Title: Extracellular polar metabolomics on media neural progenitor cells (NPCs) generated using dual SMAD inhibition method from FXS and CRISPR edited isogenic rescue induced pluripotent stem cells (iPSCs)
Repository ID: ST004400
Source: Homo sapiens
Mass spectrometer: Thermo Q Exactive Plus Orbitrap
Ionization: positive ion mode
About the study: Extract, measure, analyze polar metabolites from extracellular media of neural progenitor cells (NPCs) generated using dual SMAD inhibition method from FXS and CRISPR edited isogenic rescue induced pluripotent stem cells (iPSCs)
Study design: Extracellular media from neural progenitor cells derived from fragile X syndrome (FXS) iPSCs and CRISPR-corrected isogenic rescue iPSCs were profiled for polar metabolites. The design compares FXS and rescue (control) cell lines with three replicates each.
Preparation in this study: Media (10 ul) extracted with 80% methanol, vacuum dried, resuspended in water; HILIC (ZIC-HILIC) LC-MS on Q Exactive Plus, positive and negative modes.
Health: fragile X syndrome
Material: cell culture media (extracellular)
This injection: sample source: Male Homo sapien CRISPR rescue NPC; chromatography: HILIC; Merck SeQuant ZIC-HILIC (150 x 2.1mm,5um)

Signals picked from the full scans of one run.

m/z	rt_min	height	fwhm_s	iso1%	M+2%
219.132	8.17	1.3e5	18	-	-
264.191	8.19	3.6e5	107	-	-
126.022	8.19	3.1e5	16	-	-
170.081	8.19	1.9e5	91	-	-
269.100	8.19	1.7e5	57	-	-
79.042	8.21	4.6e5	18	-	-
252.134	8.21	3.1e5	14	-	-
254.149	8.21	2.8e5	20	-	-
81.034	8.21	2.5e5	11	-	-
317.103	8.21	2.4e5	18	-	-
185.092	8.21	2.3e5	44	-	-
83.050	8.21	2.2e5	24	-	-
82.066	8.21	1.9e5	23	-	-
222.181	8.21	1.7e5	133	-	-
285.155	8.21	1.7e5	13	-	-
226.049	8.24	2.9e5	16	-	-
95.013	8.24	2.4e5	16	-	-
339.166	8.24	2.4e5	10	-	-
239.160	8.24	2.0e5	60	-	-
293.145	8.24	1.7e5	14	-	-
161.128	8.24	1.6e5	65	-	-
224.139	8.24	1.4e5	33	-	-
203.223	8.24	1.4e5	54	-	-
130.003	8.26	3.9e5	10	-	-
130.098	8.26	3.7e5	11	-	-
147.020	8.26	3.6e5	8	-	-
229.118	8.26	3.3e5	26	-	-
130.086	8.26	3.0e5	11	-	-
358.163	8.26	2.8e5	18	-	-
210.072	8.26	2.6e5	18	-	-
277.165	8.26	2.6e5	17	-	-
156.065	8.26	2.6e5	13	-	-
98.060	8.26	2.1e5	63	-	-
147.099	8.26	2.0e5	13	-	-
198.123	8.26	2.0e5	77	-	-
147.051	8.26	1.9e5	18	-	-
160.097	8.26	1.1e5	17	-	-
295.176	8.28	4.3e5	16	-	-
165.102	8.28	4.2e5	102	-	-
130.037	8.28	3.6e5	8	-	-
102.075	8.28	3.3e5	16	-	-
294.202	8.28	3.2e5	71	-	-
313.186	8.28	3.2e5	11	-	-
147.061	8.28	3.1e5	11	-	-
112.076	8.28	3.1e5	14	-	-
253.165	8.28	3.0e5	11	-	-
156.113	8.28	2.7e5	63	-	-
323.171	8.28	2.6e5	13	-	-
146.092	8.28	2.5e5	16	-	-
219.112	8.28	2.1e5	20	-	-
228.134	8.28	2.1e5	34	-	-
279.181	8.28	2.0e5	16	-	-
340.152	8.28	2.0e5	18	-	-
184.108	8.28	2.0e5	11	-	-
254.113	8.28	2.0e5	13	-	-
94.065	8.28	1.9e5	36	-	-
226.118	8.28	1.9e5	13	-	-
338.170	8.28	1.6e5	13	-	-
105.045	8.28	1.5e5	24	-	-
189.160	8.28	1.5e5	34	-	-
176.070	8.28	1.4e5	14	-	-
321.155	8.28	1.3e5	14	-	-
213.094	8.28	1.2e5	13	-	-
225.087	8.31	3.7e5	16	-	-
533.156	8.31	3.3e5	13	-	-
240.134	8.31	2.8e5	13	-	-
222.123	8.31	2.4e5	36	-	-
160.181	8.31	1.5e5	133	-	-
281.189	8.31	1.5e5	14	-	-
134.081	8.31	1.3e5	30	-	-
279.093	8.31	1.2e5	47	-	-
130.065	8.33	3.2e5	14	-	-
360.149	8.33	3.2e5	17	-	-
527.139	8.33	3.2e5	9	-	-
147.095	8.33	3.1e5	16	-	-
116.034	8.33	3.0e5	13	-	-
257.113	8.33	2.6e5	18	-	-
167.081	8.33	2.6e5	53	-	-
199.107	8.33	2.5e5	36	-	-
129.139	8.33	2.2e5	180	-	-
274.092	8.33	2.0e5	20	-	-
316.189	8.33	1.8e5	10	-	-
119.118	8.33	1.8e5	132	-	-
388.181	8.33	1.5e5	11	-	-
173.128	8.33	1.4e5	39	-	-
194.092	8.33	1.3e5	57	-	-
213.142	8.33	1.2e5	26	-	-
251.054	8.33	1.2e5	27	-	-
320.160	8.33	1.0e5	24	-	-
302.150	8.33	9.5e4	9	-	-
191.186	8.35	4.1e5	61	-	-
123.092	8.35	3.0e5	34	-	-
145.049	8.35	1.9e5	40	-	-
511.161	8.35	1.8e5	11	-	-
234.123	8.35	1.5e5	20	-	-
213.087	8.35	1.3e5	23	-	-
214.155	8.35	1.2e5	62	-	-
182.081	8.35	1.1e5	62	-	-
184.144	8.35	8.7e4	78	-	-
225.053	8.38	3.8e5	14	-	-
97.029	8.38	1.7e5	14	-	-
252.191	8.38	1.2e5	43	-	-
236.103	8.38	9.4e4	24	-	-
155.042	8.40	2.9e5	11	-	-
222.076	8.40	2.1e5	19	-	-
238.071	8.40	2.1e5	30	-	-
237.123	8.40	2.0e5	37	-	-
127.039	8.40	2.0e5	17	-	-
221.092	8.40	1.3e5	29	-	-
248.233	8.40	1.1e5	42	-	-
218.092	8.40	1.0e5	32	-	-
201.102	8.40	9.9e4	24	-	-
178.097	8.40	9.1e4	72	-	-
292.186	8.40	9.1e4	29	-	-
142.050	8.40	8.4e4	59	-	-
208.133	8.40	7.2e4	23	-	-
139.086	8.43	4.1e5	89	-	-
181.097	8.43	3.4e5	53	-	-
210.123	8.43	3.4e5	43	-	-
195.076	8.43	2.7e5	27	-	-
175.086	8.43	2.4e5	40	-	-
183.076	8.43	2.1e5	21	-	-
256.081	8.43	1.8e5	29	-	-
120.044	8.43	1.3e5	10	-	-
209.092	8.43	1.2e5	62	-	-
264.134	8.43	1.1e5	27	-	-
196.108	8.43	8.2e4	21	-	-
177.025	8.45	1.9e5	11	-	-
112.051	8.45	1.1e5	285	-	-
210.112	8.45	8.0e4	11	-	-
72.045	8.45	7.2e4	16	-	-
267.097	8.47	1.3e5	11	-	-
197.092	8.50	1.7e5	26	-	-
239.149	8.50	1.2e5	56	-	-
198.079	8.50	1.0e5	69	-	-
137.107	8.50	8.6e4	79	-	-
223.165	8.52	2.3e5	89	-	-
236.091	8.52	1.5e5	16	-	-
118.082	8.52	1.4e5	20	-	-
87.044	8.52	1.3e5	19	-	-
142.134	8.54	2.6e5	44	-	-
163.086	8.54	2.2e5	54	-	-
168.113	8.54	1.9e5	76	-	-
219.076	8.54	1.9e5	24	-	-
161.165	8.54	1.9e5	54	-	-
180.032	8.54	1.9e5	14	-	-
179.081	8.54	1.2e5	29	-	-
254.102	8.54	9.3e4	13	-	-
207.113	8.54	9.3e4	42	-	-
119.060	8.54	7.7e4	9	-	-
115.106	8.54	7.5e4	82	-	-
198.160	8.54	6.8e4	32	-	-
118.092	8.54	5.6e4	14	-	-
119.049	8.54	5.5e4	10	-	-
170.129	8.57	4.3e5	88	-	-
142.097	8.57	2.8e5	126	-	-
146.980	8.57	2.6e5	168	-	-
132.149	8.57	2.2e5	139	-	-
130.123	8.57	1.5e5	95	-	-
124.041	8.57	1.2e5	16	-	-
112.095	8.57	1.2e5	89	-	-
237.196	8.57	8.0e4	69	-	-
172.144	8.57	7.9e4	23	-	-
163.144	8.57	7.6e4	75	-	-
192.138	8.57	7.4e4	37	-	-
203.114	8.57	7.4e4	9	-	-
169.133	8.57	6.9e4	88	-	-
131.129	8.57	6.8e4	11	-	-
96.064	8.57	6.7e4	40	-	-
184.027	8.57	6.6e4	13	-	-
117.139	8.57	6.5e4	34	-	-
190.071	8.59	4.1e5	14	-	-
197.128	8.59	3.2e5	62	-	-
146.129	8.59	1.4e5	108	-	-
290.065	8.59	1.2e5	9	-	-
212.118	8.59	1.1e5	81	-	-
282.202	8.59	9.0e4	103	-	-
238.176	8.59	8.7e4	59	-	-
198.076	8.59	7.8e4	13	-	-
189.113	8.59	6.5e4	9	-	-
152.082	8.59	6.4e4	86	-	-
88.040	8.62	3.3e5	14	-	-
73.077	8.62	2.6e5	47	-	-
233.062	8.62	1.4e5	9	-	-
217.097	8.62	8.2e4	23	-	-
205.097	8.62	7.3e4	16	-	-
105.074	8.62	6.4e4	14	-	-
150.014	8.64	4.0e5	16	-	-
91.055	8.64	2.3e5	55	-	-
193.154	8.64	1.6e5	134	-	-
136.087	8.64	1.4e5	76	-	-
252.048	8.64	1.3e5	27	-	-
158.117	8.64	1.1e5	88	-	-
255.043	8.64	9.7e4	11	-	-
249.039	8.64	9.7e4	9	-	-
180.102	8.64	9.6e4	63	-	-
250.118	8.64	6.7e4	30	-	-
249.144	8.64	6.7e4	91	-	-
148.060	8.66	3.6e5	11	-	-
76.040	8.66	3.3e5	14	-	-
